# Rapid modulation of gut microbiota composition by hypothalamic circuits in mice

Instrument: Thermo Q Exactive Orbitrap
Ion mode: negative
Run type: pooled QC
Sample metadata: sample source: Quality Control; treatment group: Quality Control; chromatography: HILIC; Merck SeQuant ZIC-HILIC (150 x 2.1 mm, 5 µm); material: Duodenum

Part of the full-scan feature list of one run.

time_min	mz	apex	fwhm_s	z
1.24	118.017	1.5e5	33	-
1.24	143.072	1.3e5	13	-
1.24	109.042	1.3e5	13	-
1.24	129.032	9.4e4	17	-
1.24	63.993	8.3e4	20	-
1.24	222.012	7.3e4	13	-
1.24	107.995	5.3e4	13	-
1.24	121.042	4.1e4	10	-
1.29	218.966	7.4e5	17	-
1.29	61.986	4.6e5	10	-
1.29	227.129	3.5e5	17	-
1.29	101.025	2.3e5	13	-
1.29	227.093	1.9e5	13	-
1.29	414.213	1.5e5	10	-
1.29	126.930	8.8e4	13	-
1.29	110.001	6.8e4	95	-
1.35	373.260	7.8e5	20	-
1.35	285.171	6.2e5	10	-
1.35	287.036	5.6e5	13	-
1.35	137.026	5.0e5	17	-
1.35	377.158	4.9e5	17	-
1.35	201.114	4.7e5	17	-
1.35	182.980	4.0e5	20	-
1.35	130.089	3.9e5	10	-
1.35	283.155	3.7e5	10	-
1.35	159.067	3.5e5	13	-
1.35	134.001	3.3e5	17	-
1.35	387.239	2.9e5	13	-
1.35	501.321	2.6e5	13	-
1.35	185.119	2.3e5	10	-
1.35	371.244	2.2e5	10	-
1.35	269.139	1.3e5	17	-
1.35	365.197	1.3e5	30	-
1.35	253.145	1.0e5	30	-
1.35	299.150	7.8e4	27	-
1.35	164.073	6.8e4	17	-
1.35	241.145	5.2e4	17	-
1.40	375.275	7.7e5	17	-
1.40	144.925	6.4e5	17	-
1.40	161.083	6.3e5	13	-
1.40	389.255	4.9e5	10	-
1.40	125.026	4.8e5	27	-
1.40	134.896	3.9e5	20	-
1.40	100.935	3.3e5	20	-
1.40	94.005	2.2e5	20	-
1.40	214.109	2.1e5	20	-
1.40	173.083	1.6e5	26	-
1.40	163.041	1.2e5	27	-
1.40	136.893	1.1e5	56	-
1.40	140.037	8.2e4	17	-
1.40	122.026	4.6e4	20	-
1.46	452.273	7.0e5	13	-
1.46	467.299	5.8e5	23	-
1.46	293.179	4.9e5	20	-
1.46	192.067	4.7e5	23	-
1.46	175.098	4.5e5	16	-
1.46	161.047	3.3e5	26	-
1.46	156.068	3.0e5	13	-
1.46	165.031	1.7e5	20	-
1.46	191.010	1.6e5	23	-
1.46	136.016	9.3e4	33	-
1.51	230.998	8.0e5	13	-
1.51	375.185	6.0e5	16	-
1.51	96.010	5.8e5	13	-
1.51	118.905	4.1e5	16	-
1.51	142.052	3.5e5	13	-
1.51	116.908	3.5e5	13	-
1.51	277.123	3.2e5	13	-
1.51	403.235	2.8e5	10	-
1.51	409.190	2.8e5	16	-
1.51	79.957	2.7e5	23	-
1.51	443.256	2.4e5	23	-
1.51	251.059	2.3e5	23	-
1.51	176.039	2.3e5	13	-
1.51	171.079	2.0e5	13	-
1.51	151.041	2.0e5	13	-
1.51	91.991	1.8e5	20	-
1.51	183.005	1.8e5	26	-
1.51	187.062	1.8e5	13	-
1.51	237.044	1.3e5	20	-
1.51	79.955	1.1e5	13	-
1.51	136.970	9.0e4	20	-
1.51	217.072	7.8e4	26	-
1.57	393.195	4.5e5	13	-
1.57	416.211	3.2e5	16	-
1.57	175.062	3.0e5	16	-
1.57	173.046	2.4e5	23	-
1.57	583.294	2.0e5	13	-
1.57	162.984	1.1e5	257	-
1.57	243.968	1.1e5	52	-
1.62	188.950	5.9e5	23	-
1.62	89.048	3.4e5	16	-
1.62	353.034	2.9e5	10	-
1.62	469.281	1.6e5	13	-
1.62	89.033	1.3e5	16	-
1.62	89.015	1.0e5	13	-
1.68	385.187	6.3e5	13	-
1.68	401.219	6.2e5	26	1
1.68	261.007	5.3e5	10	-
1.68	204.982	5.2e5	16	-
1.68	260.023	4.5e5	13	-
1.68	208.986	4.0e5	10	-
1.68	236.005	3.7e5	10	-
1.68	413.218	2.1e5	29	-
1.68	311.023	1.4e5	20	-
1.68	423.275	1.3e5	13	-
1.68	471.243	1.2e5	13	-
1.73	343.176	7.7e5	10	-
1.73	426.196	6.4e5	13	1
1.73	137.037	4.1e5	13	-
1.73	174.078	2.0e5	16	-
1.73	516.279	7.3e4	23	-
1.73	82.947	6.6e4	46	-
1.73	358.169	6.3e4	26	-
1.79	128.934	8.0e5	53	-
1.79	380.159	7.8e5	10	-
1.79	273.038	6.9e5	20	-
1.79	71.014	6.4e5	13	-
1.79	133.052	5.7e5	20	-
1.79	188.094	5.3e5	13	-
1.79	275.023	2.9e5	13	-
1.79	379.213	2.8e5	13	-
1.79	84.010	2.2e5	20	-
1.79	492.278	2.0e5	13	-
1.79	275.035	2.0e5	16	-
1.79	377.197	1.9e5	16	-
1.79	230.104	1.5e5	16	-
1.79	303.083	1.4e5	33	-
1.79	239.026	1.3e5	16	-
1.79	189.078	1.2e5	30	-
1.79	152.000	4.7e4	36	-
1.84	159.031	5.6e5	16	-
1.84	527.268	2.1e5	26	-
1.84	374.165	1.6e5	13	-
1.84	276.018	1.1e5	20	-
1.89	269.025	7.5e5	10	-
1.89	413.182	5.4e5	13	-
1.89	389.091	5.0e5	13	-
1.89	366.102	4.5e5	13	-
1.89	629.334	3.9e5	13	-
1.89	480.279	3.6e5	16	-
1.89	416.211	3.2e5	16	-
1.89	418.227	2.7e5	20	-
1.89	545.278	1.8e5	13	-
1.89	213.041	1.8e5	23	-
1.89	153.020	1.5e5	13	-
1.89	360.185	1.1e5	13	-
1.89	171.031	1.1e5	36	-
1.89	543.261	1.0e5	29	-
1.89	90.031	6.0e4	36	-
1.95	180.880	4.6e5	19	-
1.95	360.149	4.2e5	13	-
1.95	317.034	3.2e5	13	-
1.95	499.273	1.9e5	16	-
1.95	259.022	1.9e5	19	-
1.95	362.164	1.6e5	16	-
1.95	162.840	1.5e5	20	-
1.95	113.026	9.6e4	36	-
1.95	411.203	8.0e4	59	-
1.95	386.164	5.9e4	23	-
2.00	227.104	4.0e5	19	-
2.00	390.159	1.5e5	19	-
2.06	124.989	7.8e5	10	-
2.06	151.045	4.1e5	16	-
2.06	235.065	3.8e5	13	-
2.06	60.254	3.3e5	10	-
2.06	182.998	2.8e5	42	-
2.06	291.035	2.4e5	13	-
2.06	157.015	2.3e5	13	-
2.06	287.002	2.2e5	10	-
2.06	888.681	1.6e5	10	-
2.06	116.930	5.3e4	19	-
2.11	127.005	4.1e5	10	-
2.11	478.317	3.5e5	16	-
2.11	155.875	3.0e5	16	-
2.11	188.094	2.4e5	13	-
2.11	101.025	2.3e5	16	-
2.11	258.025	2.3e5	16	-
2.11	229.006	2.0e5	52	-
2.11	162.024	1.7e5	13	-
2.11	525.252	1.7e5	13	-
2.11	339.093	1.7e5	13	-
2.11	383.171	1.7e5	16	-
2.11	368.937	1.6e5	13	-
2.11	302.949	1.6e5	13	-
2.11	342.014	1.5e5	13	-
2.11	91.991	1.5e5	19	-
2.11	366.940	1.4e5	13	-
2.11	73.971	9.4e4	68	-
2.11	361.151	8.3e4	16	-
2.11	84.991	7.4e4	118	-
2.11	137.026	5.4e4	20	-
2.16	865.506	7.4e5	16	1
2.16	305.070	6.6e5	13	-
2.16	367.087	4.2e5	23	-
2.16	631.350	2.8e5	33	1
2.16	90.981	1.4e5	69	-
2.16	862.665	1.3e5	16	-
2.16	531.299	1.0e5	26	-
2.16	157.873	8.9e4	16	-
2.16	125.037	5.7e4	131	-
2.22	464.302	4.6e5	16	-
2.22	224.057	4.5e5	10	-
2.22	289.086	4.2e5	10	-
2.22	272.125	4.0e5	10	-
2.22	841.505	1.9e5	13	-
2.22	117.057	1.7e5	52	-
2.22	277.086	1.5e5	10	-
2.22	148.045	1.0e5	13	-
2.22	843.518	7.9e4	13	-
2.22	374.164	7.0e4	36	-
2.22	170.055	4.0e4	49	-
2.27	181.052	7.3e5	13	-
2.27	491.228	5.7e5	13	-
2.27	349.003	4.7e5	13	-
2.27	376.144	4.3e5	16	-
2.27	203.998	3.4e5	13	-
2.27	330.167	2.1e5	13	-
2.27	366.144	2.1e5	13	-
2.27	454.267	2.0e5	13	-
2.27	442.190	1.8e5	13	-
2.27	356.154	1.7e5	20	-
2.27	515.304	1.5e5	26	-
2.27	174.060	1.4e5	20	-
2.27	138.032	8.4e4	95	-
2.27	427.234	8.0e4	33	-
2.27	121.031	5.6e4	199	-
2.27	443.230	5.1e4	20	-
2.33	319.140	5.5e5	13	-
2.33	91.007	5.3e5	59	-
2.33	273.038	4.7e5	10	-
2.33	253.018	4.6e5	13	-
2.33	229.120	3.3e5	10	-
2.33	381.228	3.2e5	16	-
2.33	182.998	2.6e5	59	-
2.33	202.073	2.4e5	33	-
2.33	390.196	2.0e5	29	1
2.33	275.070	1.5e5	10	-
2.33	215.104	1.5e5	13	-
2.33	183.005	1.3e5	39	-
2.33	173.047	1.1e5	13	-
2.33	397.246	8.1e4	16	-
2.33	493.245	7.6e4	39	-
2.33	348.149	6.5e4	39	-
2.38	351.018	6.3e5	13	-
2.38	388.180	5.2e5	16	1
2.38	146.047	4.8e5	10	-
2.38	132.869	4.4e5	59	-
2.38	150.981	3.6e5	13	-
2.38	347.135	3.0e5	13	-
2.38	503.213	2.7e5	13	-
2.38	178.000	2.6e5	13	-
2.38	295.049	2.5e5	10	-
2.38	242.947	2.5e5	16	-
2.38	289.020	2.4e5	13	-
2.38	298.999	1.9e5	10	-
2.38	244.944	1.8e5	13	-
2.38	223.058	1.8e5	13	-
2.38	374.128	1.5e5	23	-
2.38	245.114	1.5e5	10	-
2.38	417.214	1.5e5	13	-
2.38	136.864	1.3e5	49	-
2.38	177.041	1.3e5	13	-
2.38	321.046	1.3e5	13	-
2.38	152.979	1.2e5	20	-
2.38	345.120	1.0e5	13	-
2.38	307.030	9.5e4	16	-
2.38	169.015	9.2e4	16	-
2.38	439.070	8.0e4	23	-
2.38	162.895	7.2e4	42	-
2.38	181.036	7.0e4	16	-
2.38	164.048	5.3e4	46	-
2.44	431.229	4.0e5	26	1
2.44	197.976	3.7e5	13	-
2.44	793.505	2.8e5	16	1
2.44	538.320	2.7e5	20	1
2.44	495.223	2.6e5	13	-
2.44	540.336	2.3e5	20	1
2.44	134.866	2.2e5	59	-
2.44	115.001	2.1e5	13	-
2.44	203.020	1.7e5	13	-
2.44	79.957	1.6e5	23	-
2.44	357.178	1.5e5	13	-
2.44	376.180	1.4e5	20	-
2.44	795.519	1.3e5	16	-
2.44	373.151	6.7e4	13	-
2.44	191.995	6.5e4	221	-
2.44	90.993	5.9e4	108	-
2.49	182.982	3.5e5	52	-
2.49	135.032	3.0e5	29	-
2.49	334.133	2.8e5	23	-
2.49	178.967	2.5e5	13	-
2.49	463.154	1.8e5	16	-
2.49	445.208	1.8e5	13	-
2.49	271.005	1.7e5	20	-
2.49	91.010	1.4e5	33	-
2.49	237.026	1.2e5	62	-
2.49	85.005	5.1e4	26	-
2.49	110.026	4.5e4	65	-
2.55	379.139	6.4e5	13	-
2.55	262.002	5.4e5	16	-
2.55	381.136	2.2e5	13	-
2.55	145.063	1.4e5	16	-
2.55	579.390	1.3e5	13	-
2.55	413.218	1.3e5	20	-
2.55	139.016	3.3e4	49	-
2.60	133.052	7.6e5	13	-
2.60	771.520	7.1e5	13	1
2.60	145.052	6.8e5	13	-
2.60	190.019	6.7e5	10	-
2.60	367.013	6.4e5	16	-
2.60	237.080	5.8e5	10	-
2.60	169.052	4.7e5	56	-
2.60	155.000	4.7e5	13	-
2.60	199.020	4.3e5	13	-
2.60	83.026	4.1e5	52	-
2.60	401.204	3.9e5	13	-
2.60	165.024	3.8e5	13	-
2.60	142.052	3.7e5	16	-
2.60	207.052	3.6e5	20	-
2.60	254.015	3.5e5	49	1
2.60	84.010	3.1e5	13	-
2.60	221.013	2.8e5	20	-
2.60	427.198	2.6e5	16	-
2.60	128.019	2.4e5	13	-
2.60	224.042	2.3e5	10	-
2.60	144.925	2.3e5	124	-
2.60	251.060	2.3e5	16	-
2.60	105.020	2.1e5	20	-
2.60	492.242	2.1e5	26	-
2.60	545.278	1.8e5	26	-
2.60	259.022	1.8e5	29	-
2.60	529.283	1.7e5	16	-
2.60	139.005	1.6e5	13	-
2.60	102.021	1.5e5	26	-
2.60	408.134	1.5e5	13	-
2.60	84.944	1.4e5	10	-
2.60	311.169	1.4e5	16	-
2.60	306.138	1.4e5	10	-
2.60	368.118	1.4e5	16	-
2.60	767.492	1.4e5	20	-
2.60	72.993	1.4e5	13	-
2.60	265.148	1.3e5	20	-
2.60	221.031	1.2e5	33	-
2.60	118.905	1.2e5	49	-
2.60	136.993	1.2e5	16	-
2.60	114.021	1.1e5	23	-
2.60	181.019	1.0e5	13	-
2.60	474.180	9.7e4	10	-
2.60	386.164	8.8e4	20	-
2.60	116.930	8.6e4	23	-
2.60	147.031	8.6e4	13	-
2.60	115.041	8.5e4	20	-
2.60	69.009	8.4e4	29	-
2.60	403.198	7.8e4	16	-
2.60	391.270	7.6e4	39	-
2.60	174.024	7.4e4	62	-
2.60	304.122	7.0e4	20	-
2.60	552.299	6.8e4	29	-
2.60	661.359	6.7e4	16	-
2.60	192.068	6.3e4	42	-
2.60	409.060	6.2e4	20	-
2.60	89.030	5.6e4	29	-
2.60	137.000	5.5e4	49	-
2.60	410.168	5.3e4	13	-
2.60	261.019	4.6e4	39	-
2.60	138.972	4.6e4	33	-
2.65	290.107	6.5e5	13	-
2.65	246.992	5.2e5	13	-
2.65	193.051	4.9e5	13	-
2.65	223.065	4.6e5	13	-
2.65	250.068	4.6e5	10	-
2.65	352.122	4.2e5	16	-
2.65	245.984	3.3e5	16	-
2.65	206.997	3.3e5	16	-
2.65	510.289	2.9e5	13	-
2.65	499.273	2.8e5	13	-
2.65	231.932	2.6e5	49	-
2.65	390.159	2.6e5	16	-
2.65	647.345	2.0e5	13	-
2.65	727.530	1.9e5	13	1
2.65	513.252	1.8e5	20	-
2.65	362.164	1.8e5	23	-
2.65	82.947	1.7e5	16	-
2.65	137.047	1.6e5	16	-
2.65	237.044	1.5e5	13	-
2.65	304.086	1.4e5	13	-
2.65	431.192	1.3e5	16	-
2.65	163.041	1.3e5	16	-
2.65	126.021	1.1e5	46	-
2.65	325.184	1.0e5	23	-
2.65	369.215	1.0e5	16	-
2.65	144.993	9.7e4	117	-
2.65	124.072	8.3e4	23	-
2.65	177.024	7.2e4	29	-
2.65	140.037	7.1e4	33	-
2.65	203.057	6.6e4	26	-
2.65	316.151	6.5e4	23	-
2.65	125.001	6.1e4	49	-
2.65	137.026	5.5e4	39	-
